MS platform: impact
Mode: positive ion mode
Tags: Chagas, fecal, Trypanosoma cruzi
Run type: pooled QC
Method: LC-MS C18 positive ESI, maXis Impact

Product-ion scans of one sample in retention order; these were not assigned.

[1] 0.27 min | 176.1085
161.035 3
159.082 11
130.105 15
119.025 4
116.077 9
113.078 35
98.067 4
87.050 3
71.078 3
70.073 100

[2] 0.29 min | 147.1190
87.052 6
85.092 3
84.088 100
84.052 39
67.062 3

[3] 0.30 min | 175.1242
175.125 7
158.099 6
149.019 8
131.010 10
130.105 23
119.026 6
116.077 19
113.078 21
98.982 12
98.067 10
86.999 5
84.967 11
71.077 6
70.074 100

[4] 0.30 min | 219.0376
190.993 29
163.000 57
161.036 36
149.034 17
149.018 21
147.020 100
143.025 28
137.036 28
131.025 48
131.006 19
129.009 84
119.025 100
101.015 74
84.967 52

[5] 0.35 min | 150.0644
146.036 23
128.026 47
123.020 51
118.041 22
110.015 23
106.012 13
105.010 100
100.031 20
96.995 23
87.000 86
84.053 30
82.022 23
68.991 31
61.021 12

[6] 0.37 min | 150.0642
146.036 19
135.035 33
133.039 22
128.025 40
123.020 51
110.042 17
110.016 17
106.011 16
105.010 100
100.032 14
87.000 80
84.052 53
68.990 27
61.020 24

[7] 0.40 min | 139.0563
139.056 17
137.051 18
122.049 5
121.046 61
120.045 3
119.042 14
110.041 11
95.068 12
94.055 9
93.052 100
66.043 6

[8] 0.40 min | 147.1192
128.115 3
102.063 3
101.121 3
100.119 38
86.104 5
85.095 13
84.968 4
84.088 100
84.051 57
70.074 6
67.062 5
61.021 4

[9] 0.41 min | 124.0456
124.045 100
119.025 5
101.016 9
96.051 27
84.967 17
81.060 7
80.058 48
78.042 44

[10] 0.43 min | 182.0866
149.036 5
147.050 8
136.082 80
131.024 6
123.050 54
120.060 5
119.056 65
118.072 8
107.056 19
105.051 11
95.056 42
92.064 6
91.061 100
77.046 5

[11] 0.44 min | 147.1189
119.053 3
100.120 12
91.061 8
85.094 13
84.088 100
84.052 39
82.073 3

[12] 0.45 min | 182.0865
147.050 6
137.085 4
136.082 61
123.050 44
120.060 5
119.055 59
118.072 7
109.071 4
107.056 18
105.052 14
95.056 43
92.065 5
91.061 100
77.047 4

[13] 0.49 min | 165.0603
135.036 5
124.055 7
123.050 36
120.990 7
120.063 7
119.056 33
105.051 47
103.061 8
102.976 11
96.060 5
95.056 100
91.061 39
84.967 44
77.047 27

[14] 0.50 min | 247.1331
218.093 11
193.007 13
174.995 15
161.036 26
147.021 26
143.027 9
132.108 9
129.011 8
119.024 11
116.077 35
113.041 11
86.104 100
84.087 10
84.052 36

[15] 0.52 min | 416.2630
321.192 22
319.160 5
305.181 11
304.181 26
303.180 100
286.168 7
285.171 27
275.184 16
257.178 6
224.087 5
208.112 5
172.087 9
132.109 10
86.104 13

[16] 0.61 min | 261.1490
254.059 14
246.094 16
234.956 15
195.120 9
174.993 8
166.079 7
148.065 14
130.058 13
110.078 7
102.062 9
86.104 100
84.967 8
84.088 34
84.052 16

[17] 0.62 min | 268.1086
266.190 6
221.169 13
152.062 4
138.056 5
137.112 10
137.052 79
136.068 100
119.041 4
110.077 4

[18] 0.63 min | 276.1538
270.036 33
252.967 38
252.025 20
236.951 16
235.955 12
234.956 100
234.013 10
216.946 22
198.935 14
136.066 10
98.982 14
86.104 8
84.087 20
84.052 8

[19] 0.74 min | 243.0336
238.006 7
236.027 11
226.043 16
219.995 5
218.018 8
208.034 28
190.023 15
185.046 5
172.014 7
163.065 9
162.061 100
144.050 8
134.066 21
116.056 7

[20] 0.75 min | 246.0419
246.042 13
238.005 11
236.027 11
226.044 28
209.039 16
208.034 24
190.024 14
163.064 51
162.061 100
144.053 12
134.066 50
116.053 15
86.103 13
84.088 27

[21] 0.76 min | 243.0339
238.007 9
236.028 11
226.043 17
218.018 6
208.034 27
207.025 6
190.022 17
185.047 6
172.013 6
163.064 10
162.061 100
144.051 7
134.066 23
116.055 9

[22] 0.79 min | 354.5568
256.018 19
254.037 17
238.006 50
230.044 10
226.044 10
219.995 22
208.049 66
199.044 37
185.047 13
163.065 13
162.061 100
134.066 10
132.107 18
86.104 21

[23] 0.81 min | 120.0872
120.087 20
118.071 11
106.053 9
105.051 79
104.063 10
103.061 100
102.053 17
96.059 4
95.056 27
92.063 6
91.062 52
77.046 30

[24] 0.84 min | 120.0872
120.086 15
118.070 6
106.054 6
105.051 80
104.064 14
103.061 100
102.053 8
95.056 29
93.078 4
92.063 5
91.061 48
77.046 34

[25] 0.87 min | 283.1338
263.908 5
182.085 6
165.060 11
153.047 9
152.065 5
150.082 4
136.082 12
123.050 4
121.091 7
120.087 100
103.061 9

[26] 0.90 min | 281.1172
263.907 5
235.185 12
152.064 3
151.128 6
136.080 7
130.093 4
121.090 11
120.087 100
103.061 13
74.068 4
70.074 3

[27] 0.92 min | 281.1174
263.908 8
236.189 6
235.185 34
219.187 6
178.098 4
164.138 3
152.065 4
151.130 16
136.082 9
121.091 8
120.087 100
103.060 8
86.103 4
70.073 6

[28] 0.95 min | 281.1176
263.908 9
236.190 14
235.185 100
219.190 17
203.942 10
178.101 10
151.129 35
136.080 10
130.093 15
120.087 97
110.077 7
103.062 11
84.088 8
70.073 18

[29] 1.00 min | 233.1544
216.947 100
198.935 89
187.148 24
174.988 17
169.936 17
168.980 20
168.930 24
120.088 18
110.076 21
98.982 20
86.104 72
84.968 32
84.088 22
74.068 87

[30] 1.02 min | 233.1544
216.945 76
204.948 16
203.944 14
198.937 58
180.923 18
176.943 18
169.938 14
168.932 18
167.922 16
132.108 35
110.077 17
86.104 100
84.055 15
74.068 80

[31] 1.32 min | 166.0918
142.990 6
133.985 4
121.090 5
120.087 100
118.070 4
105.051 11
104.066 4
103.061 78
102.976 6
95.055 4
93.077 4
91.062 8
84.967 38
79.062 4

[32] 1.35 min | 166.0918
142.991 10
133.986 10
121.089 5
120.087 100
107.055 3
105.051 12
104.066 6
103.061 80
102.976 5
93.077 6
91.063 8
84.966 32
79.062 7
77.046 3

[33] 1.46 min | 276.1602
252.966 32
248.947 4
236.954 8
235.958 11
234.956 100
230.931 4
216.946 19
198.935 10
143.124 7
132.108 6
86.104 6

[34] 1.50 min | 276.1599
252.966 29
236.955 7
235.955 6
234.956 100
216.946 21
213.928 3
198.937 9
143.122 4
132.108 5
91.061 3
86.105 4
84.967 4

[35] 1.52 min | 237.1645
234.957 100
220.137 21
216.943 19
204.950 6
203.942 9
201.927 7
198.936 13
186.941 5
183.917 13
169.938 10
149.065 4
107.056 80
84.091 5
72.088 7

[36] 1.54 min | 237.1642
234.955 100
220.137 14
216.945 16
204.952 5
203.947 8
201.927 7
198.935 16
186.945 5
183.917 7
169.940 6
168.930 6
121.070 5
107.056 87
72.088 10

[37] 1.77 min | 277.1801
253.966 4
252.967 23
236.958 7
235.956 9
234.956 100
216.947 16
198.934 11
170.970 4
136.082 43
119.054 9
118.094 13
116.078 7
100.083 20
91.062 8

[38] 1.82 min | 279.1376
253.965 4
248.946 4
236.956 8
235.956 10
234.956 4
203.942 4
137.085 9
136.082 100
119.055 14
118.094 4
116.077 26
100.083 4
91.062 14
70.073 4

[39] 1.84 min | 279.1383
253.968 3
236.955 6
235.954 9
234.957 3
137.085 9
136.082 100
119.056 24
116.076 24
100.082 5
91.061 17
70.074 4

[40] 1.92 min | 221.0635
221.065 14
188.979 5
187.100 6
186.095 100
185.089 57
176.988 6
170.967 7
170.077 8
169.069 6
159.084 12
152.962 5
108.075 55
107.066 20
80.057 8

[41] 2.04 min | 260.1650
252.965 37
248.945 21
244.941 13
236.953 13
235.956 11
234.955 100
230.934 16
216.946 24
212.925 15
189.129 10
143.125 12
132.108 32
86.103 21
84.050 14

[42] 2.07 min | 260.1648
254.963 8
252.965 29
248.946 15
236.954 16
235.957 12
234.956 100
230.936 18
216.945 20
212.924 10
198.936 9
189.130 15
143.124 24
132.109 22
86.104 37

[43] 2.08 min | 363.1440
338.914 6
337.206 6
336.918 5
320.903 6
319.193 4
305.096 16
304.097 100
279.126 6
278.119 40
260.108 31
250.941 5
150.061 7
111.063 7
86.042 15

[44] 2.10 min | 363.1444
338.919 6
337.212 5
320.901 5
305.098 12
304.096 100
279.119 9
278.118 53
261.110 7
260.107 36
232.109 7
205.104 5
176.077 5
167.113 5
86.043 11

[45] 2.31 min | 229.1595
200.951 6
191.946 3
174.991 6
138.969 3
117.080 4
116.077 100
110.076 4
87.104 4
86.104 71
84.090 5
70.074 26
69.078 7

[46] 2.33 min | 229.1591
200.951 6
176.991 4
175.988 5
174.986 5
170.969 4
130.093 5
116.077 100
110.077 6
86.105 73
71.076 3
70.073 26
69.078 9

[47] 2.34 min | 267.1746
257.038 4
250.148 18
239.027 5
179.076 10
138.069 8
137.066 100
72.089 3

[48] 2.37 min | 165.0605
148.046 21
142.990 25
133.986 15
124.981 9
123.051 6
120.985 11
120.085 6
102.976 27
84.967 100

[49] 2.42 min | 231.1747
200.950 3
147.119 3
132.109 4
130.092 5
117.081 5
116.077 100
87.107 4
86.104 66
84.088 6
73.093 5
72.089 73
71.078 3
70.074 37
69.078 5

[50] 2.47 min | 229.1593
149.066 3
116.077 100
86.104 48
72.088 8
70.073 29

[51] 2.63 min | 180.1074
178.058 10
176.984 13
174.990 22
161.051 10
160.045 43
158.975 11
156.980 13
133.058 12
132.052 24
121.071 10
120.087 100
104.056 38
103.061 55
91.061 10

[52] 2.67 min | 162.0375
148.046 4
145.056 9
144.051 60
134.066 34
133.058 8
117.062 12
116.056 100
107.055 15
106.072 7
105.052 5
91.062 4
89.046 44

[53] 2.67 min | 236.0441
228.060 8
220.034 14
210.049 11
208.013 5
202.023 7
192.037 10
174.028 4
163.063 12
162.061 100
161.052 4
146.066 4
144.051 19
134.067 10
116.057 10

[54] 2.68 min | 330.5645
300.043 6
282.033 38
264.022 16
256.054 15
254.038 7
246.012 6
238.043 14
228.059 6
220.033 9
210.049 9
208.066 5
202.023 7
163.064 9
162.061 100

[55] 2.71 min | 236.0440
233.989 4
228.059 9
220.032 11
210.049 12
208.011 6
202.023 5
192.039 8
174.028 5
163.063 8
162.061 100
148.044 5
144.049 16
134.066 16
116.056 10

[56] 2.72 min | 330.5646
300.042 6
282.033 39
264.022 17
256.054 15
254.038 8
246.012 6
238.043 15
228.059 7
220.033 10
210.049 10
202.022 7
190.055 5
163.064 10
162.061 100

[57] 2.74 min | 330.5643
300.043 6
282.033 43
264.022 17
256.053 18
254.038 9
246.010 7
238.043 16
228.058 6
220.033 9
210.049 9
202.023 8
190.055 5
163.063 9
162.061 100

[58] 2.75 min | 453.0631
453.061 8
300.043 14
283.035 8
282.032 100
273.028 16
264.022 39
256.053 15
246.012 13
238.043 9
220.033 8
210.050 6
202.023 6
162.060 15
110.077 5

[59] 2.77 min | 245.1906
238.043 27
236.027 16
228.058 17
220.032 13
210.049 27
208.032 8
202.023 13
192.040 12
188.040 14
184.011 8
162.061 100
144.050 15
134.066 11
86.104 58

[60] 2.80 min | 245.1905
238.042 32
236.028 13
228.061 17
220.032 29
210.049 33
192.038 19
163.064 10
162.061 100
144.049 13
134.065 11
130.092 9
116.056 10
86.103 66
84.088 14

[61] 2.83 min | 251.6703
249.166 8
235.953 16
234.956 100
216.945 19
198.935 19
147.118 8
146.101 12
146.065 7
137.067 13
130.092 26
110.079 14
86.105 25
84.088 34
84.051 19

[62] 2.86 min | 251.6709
250.168 11
249.165 35
235.956 9
234.957 100
216.942 17
198.935 13
175.120 11
174.994 9
146.067 10
130.092 16
129.107 9
110.079 15
86.105 26
84.088 17

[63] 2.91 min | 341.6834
324.133 11
306.120 9
267.114 10
166.067 9
162.059 20
159.083 9
156.082 9
141.107 9
136.082 10
116.076 12
111.079 9
110.077 100
86.103 28
84.088 9

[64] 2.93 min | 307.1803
307.179 17
263.911 10
221.049 16
203.039 13
170.102 23
147.118 10
137.065 40
130.072 14
128.076 10
112.093 73
110.077 38
86.105 10
84.089 13
70.073 100

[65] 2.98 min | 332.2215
330.122 43
244.113 40
187.148 9
173.134 58
137.054 8
133.054 13
132.051 100
130.093 10
128.112 9
120.086 12
110.078 12
105.065 31
86.104 15
84.088 10

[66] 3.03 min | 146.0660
146.066 63
142.990 4
130.046 6
129.053 27
128.055 100
127.049 3
123.051 4
118.071 8
117.062 14
105.052 9
101.045 6
91.060 4
75.029 3

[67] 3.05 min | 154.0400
146.066 58
145.058 6
143.039 6
133.054 8
132.050 31
130.071 24
129.063 87
128.056 100
118.071 7
116.059 8
102.051 11
77.047 6

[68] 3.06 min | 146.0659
146.066 34
132.050 8
130.068 6
130.049 4
129.056 26
128.056 100
119.056 3
118.070 6
117.064 12
105.051 6
101.044 4
95.056 4
91.061 12

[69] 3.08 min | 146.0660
146.066 40
132.050 8
130.070 6
130.050 6
129.056 31
128.056 100
118.071 7
117.064 9
105.051 7
101.045 4
95.057 3
91.062 14

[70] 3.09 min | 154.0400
147.070 5
146.066 57
145.059 6
144.051 8
133.056 11
132.050 51
130.071 34
129.063 100
128.055 75
117.063 10
105.050 6
104.053 6
102.054 9
95.056 4

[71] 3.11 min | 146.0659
146.065 44
132.050 13
130.070 7
130.048 6
129.059 47
128.056 100
118.072 8
117.065 10
105.053 9
104.056 5
102.054 5
95.055 4
91.061 17
77.047 4

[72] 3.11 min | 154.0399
146.066 53
145.057 9
144.048 11
133.057 17
132.051 50
130.070 29
129.063 100
128.056 79
118.073 6
117.063 8
116.056 6
105.056 7
104.055 17
90.953 6

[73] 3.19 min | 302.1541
285.127 4
231.125 16
170.065 14
160.100 8
159.098 100
144.087 7
142.070 8
132.087 30
130.070 12
125.076 4
120.087 4
116.077 7
114.061 8
86.104 4

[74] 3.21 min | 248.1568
226.098 14
225.096 100
210.073 17
182.078 7
179.091 7
155.124 59
131.055 10
120.063 10
119.055 7
113.077 12
112.118 22
107.056 17
91.062 9
84.088 15

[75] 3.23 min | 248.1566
226.099 14
225.096 100
210.073 18
182.077 8
179.091 9
155.124 57
131.056 10
120.063 9
113.077 11
112.119 21
107.055 10
103.061 7
91.062 12
84.088 14

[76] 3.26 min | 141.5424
130.033 9
125.041 14
121.072 20
121.031 28
116.036 28
109.029 37
107.055 100
107.034 19
105.051 34
103.060 34
100.025 18
94.049 41
91.062 12
77.045 12

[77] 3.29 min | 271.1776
223.032 11
206.123 10
191.076 40
165.096 19
163.081 19
155.124 61
150.073 56
135.050 18
121.072 11
113.078 13
112.119 32
108.060 10
107.056 100
84.089 23

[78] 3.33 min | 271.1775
191.076 40
165.097 20
163.081 14
155.123 35
150.073 35
149.065 12
135.051 14
120.085 12
119.055 13
112.119 30
110.077 15
108.058 11
107.055 100
84.088 21

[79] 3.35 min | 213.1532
195.100 9
177.131 5
149.134 6
136.126 7
135.123 100
133.108 19
107.092 17
97.070 6
93.077 30
91.061 12
84.968 8
83.057 5
81.078 9
79.062 21

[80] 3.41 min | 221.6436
206.121 22
163.064 8
162.061 68
148.048 6
144.051 16
134.065 8
121.071 4
116.056 9
108.059 5
107.056 100
105.052 4

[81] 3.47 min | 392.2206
320.178 13
319.175 75
200.153 15
199.150 100
183.119 11
171.155 34
166.092 15
155.125 22
136.081 26
120.087 46
110.078 12
98.103 79
86.104 50
72.089 9

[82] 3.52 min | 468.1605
468.161 100
455.258 10
324.233 3
307.204 4
294.222 3
277.196 3
250.146 4
236.132 16
235.148 3
206.122 26
137.066 5
120.088 4
107.055 3
86.104 3

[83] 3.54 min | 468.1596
468.159 100
455.256 22
324.231 6
307.204 6
277.197 5
250.148 9
236.132 22
206.122 49
179.076 4
177.060 4
137.065 8
120.086 7
107.055 6
86.104 7

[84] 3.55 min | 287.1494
287.152 100
285.166 6
216.134 10
215.130 56
156.019 19
145.107 8
137.064 5
130.070 6
129.108 5
108.051 24
107.056 6
103.063 6
92.056 13
91.063 5

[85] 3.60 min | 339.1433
319.102 27
266.113 18
260.115 17
254.115 57
251.110 20
245.110 54
228.108 30
208.055 27
190.043 24
172.033 31
121.091 19
120.087 100
116.077 34
86.105 36

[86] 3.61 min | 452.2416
259.169 20
241.157 8
239.179 4
229.157 6
213.164 9
206.125 4
166.091 7
156.072 8
147.090 10
146.087 100
120.088 11
116.078 4
100.082 36
86.104 13

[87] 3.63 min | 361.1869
361.186 68
290.172 10
289.167 100
130.072 3
120.087 7
110.079 4
86.103 4

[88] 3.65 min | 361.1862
361.187 72
291.173 3
290.168 7
289.166 100
289.093 4
217.095 3
173.133 4
137.067 4
136.083 3
130.072 6
120.086 7
116.080 3
110.077 4
86.104 13

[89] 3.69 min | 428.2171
426.155 16
291.137 15
274.127 19
273.128 100
255.119 28
245.132 14
232.077 12
217.139 24
136.083 15
130.095 10
120.087 33
110.077 24
86.103 33
72.089 11

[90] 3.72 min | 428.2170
425.219 11
406.125 11
274.133 16
273.128 100
255.117 17
235.126 11
207.069 10
173.134 17
159.098 17
136.083 13
130.072 14
120.086 36
110.077 15
86.105 14

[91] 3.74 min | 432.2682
378.169 17
279.102 33
274.129 21
273.127 100
260.202 18
255.117 31
249.164 15
228.068 38
187.113 29
159.097 21
147.117 19
136.082 80
130.094 17
86.104 60
